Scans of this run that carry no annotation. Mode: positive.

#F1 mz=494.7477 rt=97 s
57.0757 (4), 151.0941 (7), 165.0313 (32), 183.0307 (11), 184.0726 (36), 229.0039 (57), 365.1758 (11), 379.1075 (27), 419.2893 (16), 435.1765 (100), 477.2146 (34), 477.2395 (13)

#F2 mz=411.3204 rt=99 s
59.0623 (97), 133.0981 (16), 135.0758 (4), 149.0246 (49), 150.0253 (14), 262.1569 (5), 277.1535 (18), 293.1720 (5), 293.1849 (30), 294.1726 (5), 311.1885 (41), 351.2184 (22), 394.2411 (6), 411.3190 (100)

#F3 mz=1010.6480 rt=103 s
104.1077 (2), 485.2590 (2), 496.3394 (15), 497.3391 (2), 502.3504 (3), 518.3212 (40), 519.3219 (6), 522.3553 (3), 533.2913 (1), 534.2958 (18), 544.3407 (32), 560.3033 (3), 762.9750 (4), 776.4694 (2), 776.4956 (1), 844.4792 (2), 926.5062 (2), 997.6685 (2), 1010.6517 (100)

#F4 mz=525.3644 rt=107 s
86.0991 (1), 104.1104 (3), 105.1057 (1), 105.1164 (1), 106.1181 (1), 184.0740 (18), 185.0746 (6), 186.0803 (9), 187.0797 (5), 283.0974 (1), 340.2924 (2), 388.2165 (2), 504.3448 (2), 504.3741 (1), 507.3574 (14), 522.3569 (3), 525.3652 (100)

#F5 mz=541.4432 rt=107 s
104.1083 (39), 162.9466 (13), 180.9542 (14), 184.0757 (18), 240.0976 (17), 281.2485 (12), 321.2142 (13), 339.2899 (21), 445.2013 (10), 445.2743 (15), 457.2038 (40), 458.1669 (17), 475.2120 (11), 501.2363 (11), 504.2796 (35), 504.3470 (100), 505.4285 (11), 506.4273 (15), 506.4436 (16), 511.7944 (60), 523.3815 (14), 523.4352 (13)

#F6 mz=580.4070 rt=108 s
104.1076 (4), 184.0734 (17), 497.0939 (3), 504.3448 (8), 522.3569 (100), 539.1377 (3), 580.4048 (14)

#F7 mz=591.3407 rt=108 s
59.0626 (8), 133.0858 (1), 184.0782 (2), 229.0000 (1), 291.2240 (1), 292.2437 (6), 435.1606 (1), 436.1681 (1), 439.2329 (4), 450.7454 (4), 487.1744 (3), 492.2511 (8), 573.3854 (1), 591.3475 (100)

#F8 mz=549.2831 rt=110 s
59.0629 (43), 60.0846 (3), 104.1095 (8), 133.0665 (16), 184.0741 (16), 336.1832 (12), 445.2732 (7), 504.3482 (25), 549.2847 (100)

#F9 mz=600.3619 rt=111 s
59.0600 (9), 59.0775 (3), 184.0729 (98), 262.0499 (5), 319.1978 (100), 320.1923 (58), 320.2032 (23), 337.2090 (41), 338.1982 (8), 338.2144 (17), 459.7411 (15), 600.3576 (94)

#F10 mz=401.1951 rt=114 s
89.1149 (2), 149.0226 (2), 289.0702 (11), 341.1862 (5), 343.1887 (2), 401.1958 (100)

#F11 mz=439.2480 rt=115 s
119.0843 (4), 133.0643 (3), 135.0799 (7), 159.1160 (4), 161.1315 (4), 207.1004 (7), 263.1274 (8), 305.1730 (6), 319.1941 (100), 337.2058 (24), 379.2164 (15), 439.2454 (52)

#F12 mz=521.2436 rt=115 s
104.1049 (11), 147.0221 (19), 184.0742 (17), 195.0439 (20), 213.0544 (34), 259.0074 (72), 319.1994 (26), 339.2910 (8), 401.1974 (100), 405.3834 (39), 417.1549 (18), 461.2047 (75), 461.2297 (40), 465.1795 (96), 467.3824 (6), 476.3374 (6), 479.2088 (6), 492.3516 (6), 495.2573 (10), 503.4106 (59), 503.4283 (17), 521.2461 (7)

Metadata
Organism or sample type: Homo sapiens
Material: plasma
Clinical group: control
Project: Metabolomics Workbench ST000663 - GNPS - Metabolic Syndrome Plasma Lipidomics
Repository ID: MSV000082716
